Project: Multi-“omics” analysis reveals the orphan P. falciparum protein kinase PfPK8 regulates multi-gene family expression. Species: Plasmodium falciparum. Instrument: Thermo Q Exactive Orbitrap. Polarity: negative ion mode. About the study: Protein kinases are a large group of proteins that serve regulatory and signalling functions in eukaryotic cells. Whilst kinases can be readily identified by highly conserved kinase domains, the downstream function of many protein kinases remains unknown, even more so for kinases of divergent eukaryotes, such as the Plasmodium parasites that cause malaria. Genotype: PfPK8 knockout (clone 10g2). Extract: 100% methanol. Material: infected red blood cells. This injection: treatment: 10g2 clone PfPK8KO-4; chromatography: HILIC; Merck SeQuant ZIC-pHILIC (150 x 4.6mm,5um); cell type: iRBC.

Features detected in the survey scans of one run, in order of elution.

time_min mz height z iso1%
4.30 520.268 7.7e4 - -
4.32 301.166 1.6e5 - -
4.32 299.150 1.5e5 - -
4.32 355.248 9.3e4 - -
4.32 824.592 8.3e4 - -
4.32 177.121 5.5e4 - -
4.33 156.116 2.2e5 - -
4.33 601.327 1.2e5 - -
4.33 88.286 4.9e4 - -
4.33 247.170 4.9e4 - -
4.35 597.305 4.2e5 - -
4.35 273.171 1.0e5 - -
4.35 769.561 9.5e4 - -
4.35 121.041 9.1e4 - -
4.35 874.675 8.1e4 - -
4.36 233.155 2.8e5 - -
4.36 241.144 2.6e5 - -
4.36 809.576 1.0e5 - -
4.36 250.145 8.7e4 - -
4.36 282.280 8.7e4 - -
4.36 373.259 7.9e4 - -
4.36 223.005 7.9e4 - -
4.36 595.287 4.8e4 - -
4.36 158.082 4.8e4 - -
4.38 813.548 1.0e5 - -
4.38 300.027 7.3e4 - -
4.39 229.181 1.4e5 - -
4.39 123.902 1.2e5 - -
4.39 231.124 8.3e4 - -
4.41 763.563 4.7e5 - -
4.41 231.160 9.8e4 - -
4.41 311.236 7.0e4 - -
4.42 112.977 2.5e5 - -
4.44 280.265 4.0e5 - -
4.44 571.289 3.1e5 1 34
4.44 185.112 1.1e5 - -
4.44 911.567 8.1e4 - -
4.46 735.531 8.3e4 - -
4.47 208.061 3.7e5 1 11
4.47 125.097 1.2e5 - -
4.47 211.097 1.1e5 - -
4.47 164.072 1.1e5 - -
4.47 285.135 9.3e4 - -
4.47 88.040 7.1e4 - -
4.47 259.119 6.7e4 - -
4.49 243.124 4.5e5 - -
4.49 299.223 4.3e5 1 22
4.49 224.093 2.9e5 - -
4.49 173.118 2.0e5 - -
4.49 255.197 1.7e5 - -
4.49 112.975 1.5e5 - -
4.49 215.165 1.2e5 - -
4.49 341.233 8.8e4 - -
4.49 698.481 7.6e4 - -
4.49 800.546 7.5e4 - -
4.49 149.610 6.9e4 - -
4.49 88.286 5.7e4 - -
4.50 149.108 2.6e5 - -
4.50 255.261 2.6e5 - -
4.50 112.994 2.3e5 - -
4.50 283.297 2.3e5 - -
4.50 701.510 1.1e5 - -
4.50 311.140 1.1e5 - -
4.50 165.030 5.7e4 - -
4.50 227.140 5.3e4 - -
4.52 187.007 1.2e5 - -
4.52 874.674 7.4e4 - -
4.53 94.291 7.0e4 - -
4.53 393.262 6.9e4 - -
4.55 227.129 2.6e5 - -
4.55 163.076 2.3e5 - -
4.55 394.270 1.4e5 - -
4.55 271.119 1.0e5 - -
4.55 259.155 9.4e4 - -
4.55 254.249 8.0e4 - -
4.56 873.672 1.4e5 - -
4.56 217.108 1.4e5 - -
4.56 327.217 8.7e4 - -
4.56 241.108 7.9e4 - -
4.56 284.114 7.5e4 - -
4.56 170.113 7.4e4 - -
4.56 255.189 4.6e4 - -
4.58 163.105 9.7e4 - -
4.58 239.092 6.7e4 - -
4.58 103.040 5.9e4 - -
4.59 500.278 1.3e5 - -
4.59 152.018 1.1e5 - -
4.59 217.144 9.0e4 - -
4.59 114.990 6.1e4 - -
4.59 770.504 5.6e4 - -
4.61 94.980 1.5e5 - -
4.61 762.508 1.4e5 - -
4.61 112.997 1.1e5 - -
4.61 824.591 7.7e4 - -
4.61 255.124 6.8e4 - -
4.61 239.140 6.3e4 - -
4.62 584.356 2.0e5 1 32
4.62 283.290 1.3e5 - -
4.62 90.953 7.9e4 - -
4.64 142.100 4.6e5 - -
4.64 229.108 4.2e5 1 14
4.64 142.602 1.0e5 - -
4.64 131.091 8.8e4 - -
4.64 684.462 6.6e4 - -
4.64 101.024 6.4e4 - -
4.64 808.507 6.1e4 - -
4.65 386.238 1.7e5 - -
4.65 111.082 9.1e4 - -
4.65 155.108 8.9e4 - -
4.65 405.262 8.6e4 - -
4.65 729.528 7.3e4 - -
4.65 671.466 6.6e4 - -
4.65 541.335 5.7e4 - -
4.65 887.562 5.4e4 - -
4.67 480.309 2.2e5 1 37
4.67 476.278 1.9e5 1 33
4.67 203.129 1.1e5 - -
4.69 582.341 3.8e5 1 40
4.69 112.977 2.6e5 - -
4.69 242.176 2.4e5 - -
4.69 255.205 2.2e5 - -
4.69 207.012 1.4e5 - -
4.69 201.150 1.1e5 - -
4.69 838.557 7.9e4 - -
4.69 236.105 6.2e4 - -
4.69 103.015 5.8e4 - -
4.69 578.311 5.6e4 - -
4.70 448.307 1.5e5 - -
4.70 271.167 1.3e5 - -
4.70 156.097 9.2e4 - -
4.70 568.363 8.1e4 - -
4.70 983.731 6.0e4 - -
4.70 149.082 5.6e4 - -
4.70 87.618 4.6e4 - -
4.72 91.022 2.1e5 - -
4.72 540.331 1.8e5 - -
4.72 474.262 1.8e5 1 35
4.72 580.326 1.3e5 1 46
4.72 245.139 1.2e5 - -
4.72 257.103 9.5e4 - -
4.72 200.174 7.9e4 - -
4.72 87.009 6.7e4 - -
4.72 197.082 6.3e4 - -
4.73 556.325 4.0e5 1 35
4.73 213.113 3.8e5 1 8
4.73 113.061 6.2e4 - -
4.73 570.379 5.4e4 - -
4.75 112.994 3.2e5 - -
4.75 255.261 2.8e5 - -
4.75 283.298 2.2e5 - -
4.75 243.171 2.2e5 - -
4.75 526.316 2.0e5 - -
4.75 214.145 1.6e5 - -
4.75 313.202 1.2e5 - -
4.75 542.347 1.1e5 - -
4.75 255.113 1.1e5 - -
4.75 485.262 9.5e4 - -
4.75 464.315 8.1e4 - -
4.75 391.285 7.7e4 - -
4.76 135.092 4.0e5 - -
4.76 178.051 3.6e5 - -
4.76 193.051 1.6e5 - -
4.76 331.188 1.2e5 - -
4.76 134.061 1.1e5 - -
4.76 336.327 9.7e4 - -
4.76 315.181 8.5e4 - -
4.76 243.088 7.5e4 - -
4.76 331.130 5.9e4 - -
4.78 154.087 2.4e5 - -
4.78 336.654 1.7e5 - -
4.78 187.134 1.5e5 - -
4.78 648.337 1.3e5 - -
4.78 300.193 1.3e5 - -
4.78 169.087 1.1e5 - -
4.78 193.100 1.1e5 - -
4.78 141.056 8.7e4 - -
4.78 155.071 7.6e4 - -
4.79 201.077 4.6e5 - -
4.79 384.845 4.2e5 - -
4.79 199.098 3.6e5 - -
4.79 128.084 3.2e5 - -
4.79 408.226 3.1e5 - -
4.79 311.131 3.0e5 - -
4.79 254.698 2.5e5 - -
4.79 213.161 2.4e5 - -
4.79 343.662 2.2e5 - -
4.79 763.364 2.1e5 - -
4.79 577.772 2.0e5 - -
4.79 267.614 1.9e5 - -
4.79 596.402 1.9e5 - -
4.79 330.204 1.9e5 - -
4.79 585.290 1.7e5 - -
4.79 380.175 1.7e5 - -
4.79 254.103 1.6e5 - -
4.79 241.108 1.4e5 - -
4.79 299.187 1.4e5 - -
4.79 203.093 1.4e5 - -
4.79 189.113 1.4e5 - -
4.79 288.382 1.4e5 - -
4.79 484.303 1.4e5 - -
4.79 149.090 1.4e5 - -
4.79 467.324 1.3e5 - -
4.79 231.124 1.3e5 - -
4.79 590.294 1.1e5 - -
4.79 145.087 1.1e5 - -
4.79 97.066 1.1e5 - -
4.79 584.237 1.1e5 - -
4.79 227.093 1.0e5 - -
4.79 91.288 1.0e5 - -
4.79 299.149 1.0e5 - -
4.79 240.087 1.0e5 - -
4.79 626.294 1.0e5 - -
4.79 483.549 9.7e4 - -
4.79 367.221 8.7e4 - -
4.81 296.797 4.5e5 3 48
4.81 413.240 4.3e5 - -
4.81 597.386 4.3e5 1 42
4.81 241.156 3.9e5 - -
4.81 381.178 3.8e5 - -
4.81 229.156 3.8e5 - -
4.81 187.061 3.8e5 - -
4.81 688.333 3.7e5 1 46
4.81 536.236 3.7e5 1 31
4.81 143.071 3.7e5 - -
4.81 121.076 3.6e5 - -
4.81 145.051 3.5e5 - -
4.81 1096.474 3.4e5 1 41
4.81 411.274 3.3e5 2 48
4.81 356.219 3.3e5 - -
4.81 272.161 3.2e5 - -
4.81 483.319 3.2e5 - -
4.81 242.140 3.2e5 - -
4.81 241.144 2.9e5 2 47
4.81 114.069 2.9e5 - -
4.81 445.699 2.8e5 2 72
4.81 157.051 2.8e5 - -
4.81 424.221 2.7e5 - -
4.81 438.236 2.7e5 - -
4.81 525.235 2.6e5 - -
4.81 599.305 2.5e5 - -
4.81 286.177 2.4e5 - -
4.81 264.117 2.4e5 - -
4.81 407.280 2.3e5 - -
4.81 257.139 2.2e5 - -
4.81 623.269 2.2e5 - -
4.81 394.210 2.1e5 - -
4.81 892.406 2.1e5 1 61
4.81 271.155 2.1e5 - -
4.81 725.327 2.1e5 2 60
4.81 228.124 2.0e5 - -
4.81 238.072 1.9e5 - -
4.81 112.977 1.9e5 - -
4.81 285.171 1.8e5 - -
4.81 366.215 1.7e5 - -
4.81 761.356 1.7e5 - -
4.81 504.217 1.6e5 - -
4.81 357.203 1.5e5 - -
4.81 230.139 1.5e5 - -
4.81 669.340 1.5e5 - -
4.81 127.076 1.5e5 - -
4.81 660.279 1.4e5 - -
4.81 716.303 1.4e5 - -
4.81 215.140 1.4e5 - -
4.81 386.229 1.4e5 - -
4.81 479.207 1.4e5 - -
4.81 470.286 1.4e5 - -
4.81 171.066 1.3e5 - -
4.81 357.648 1.3e5 - -
4.81 470.225 1.3e5 - -
4.81 575.291 1.3e5 - -
4.81 245.103 1.3e5 - -
4.81 189.077 1.2e5 - -
4.81 306.076 1.2e5 - -
4.81 170.082 1.2e5 - -
4.81 334.152 1.2e5 - -
4.81 259.118 1.1e5 - -
4.81 273.134 1.1e5 - -
4.81 142.082 1.1e5 - -
4.81 218.614 1.0e5 - -
4.81 410.697 1.0e5 - -
4.81 175.098 1.0e5 - -
4.81 213.077 1.0e5 - -
4.81 248.625 9.8e4 - -
4.81 155.035 9.6e4 - -
4.81 391.151 9.3e4 - -
4.81 625.321 9.1e4 - -
4.81 283.306 8.7e4 - -
4.81 726.371 8.7e4 - -
4.81 180.067 8.3e4 - -
4.81 524.359 8.1e4 - -
4.81 488.274 7.3e4 - -
4.81 351.822 5.6e4 - -
4.81 88.286 4.6e4 - -
4.82 369.251 4.3e5 1 14
4.82 715.469 2.5e5 - -
4.82 440.251 2.4e5 - -
4.82 665.326 1.8e5 - -
4.82 343.198 1.3e5 - -
4.82 113.024 1.3e5 - -
4.82 152.072 1.3e5 - -
4.82 107.061 1.2e5 - -
4.82 344.035 1.2e5 - -
4.82 423.225 1.1e5 - -
4.82 686.352 1.1e5 - -
4.82 377.183 1.1e5 - -
4.82 178.097 1.0e5 - -
4.82 564.315 1.0e5 - -
4.82 469.278 9.2e4 - -
4.82 426.236 8.5e4 - -
4.82 141.092 7.8e4 - -
4.82 369.189 7.4e4 - -
4.84 117.056 2.1e5 - -
4.84 143.035 1.2e5 - -
4.85 283.231 1.2e5 - -
4.85 227.140 1.1e5 - -
4.85 530.232 8.1e4 - -
4.85 152.535 8.1e4 - -
4.85 199.061 6.5e4 - -
4.87 644.599 6.0e4 - -
4.87 405.227 5.8e4 - -
4.90 87.045 1.6e5 - -
4.90 208.061 5.3e4 - -
4.90 301.165 4.7e4 - -
4.90 401.291 4.6e4 - -
4.92 190.054 2.3e5 - -
4.92 758.569 7.5e4 - -
4.92 379.753 6.2e4 - -
4.92 867.559 4.7e4 - -
4.92 94.068 4.7e4 - -
4.93 201.124 3.0e5 - -
4.93 1013.777 9.9e4 - -
4.93 173.046 9.4e4 - -
4.93 280.236 8.1e4 - -
4.93 359.125 6.7e4 - -
4.93 94.291 5.6e4 - -
4.95 713.495 2.8e5 - -
4.95 164.035 2.5e5 - -
4.95 802.563 1.2e5 - -
4.95 231.135 9.0e4 - -
4.95 283.238 6.4e4 - -
4.95 213.186 5.4e4 - -
4.95 221.093 5.2e4 - -
4.95 800.545 5.2e4 - -
4.95 254.249 5.1e4 - -
4.95 87.618 5.1e4 - -
4.95 211.145 5.0e4 - -
4.96 412.220 2.7e5 1 28
4.96 165.019 1.4e5 - -
4.96 205.606 1.1e5 - -
4.96 986.752 8.8e4 - -
4.96 832.602 8.3e4 - -
4.96 830.590 7.2e4 - -
4.96 851.616 6.6e4 - -
4.98 169.098 2.0e5 - -
4.98 147.030 7.0e4 - -
4.98 295.141 4.8e4 - -
5.00 719.535 5.8e4 - -
5.00 401.183 5.7e4 - -
5.00 179.057 5.3e4 - -
5.01 112.978 1.7e5 - -
5.01 112.972 4.8e4 - -
5.01 156.067 4.6e4 - -
5.03 131.035 9.1e4 - -
5.04 308.125 3.4e5 1 20
5.04 778.569 1.2e5 - -
5.04 522.268 7.7e4 - -
5.04 1009.747 7.5e4 - -
5.04 288.156 6.0e4 - -
5.04 983.733 5.6e4 - -
5.04 803.565 5.2e4 - -
5.04 697.482 5.1e4 - -
5.06 144.067 1.9e5 - -
5.06 88.040 6.4e4 - -
5.06 187.007 6.4e4 - -
5.06 149.082 4.7e4 - -
5.09 158.082 7.0e4 - -
5.09 112.999 5.5e4 - -
5.10 453.210 6.0e4 - -
5.12 267.146 1.6e5 - -
5.12 255.243 1.2e5 - -
5.12 135.945 6.2e4 - -
5.12 144.975 5.5e4 - -
5.12 258.145 4.9e4 - -
5.12 87.618 4.7e4 - -
5.14 100.985 1.0e5 - -
5.14 700.491 8.8e4 - -
5.15 99.009 8.3e4 - -
5.15 372.189 6.0e4 - -
5.15 809.514 4.7e4 - -
5.17 243.135 9.9e4 - -
5.17 874.676 6.4e4 - -
5.18 896.601 5.7e4 - -
5.20 729.529 4.8e4 - -
5.21 417.199 2.7e5 1 23
5.21 91.288 9.5e4 - -
5.21 357.089 7.6e4 - -
5.21 94.292 5.9e4 - -
5.24 255.197 7.1e4 - -
5.31 112.996 9.7e4 - -
5.31 283.307 6.0e4 - -
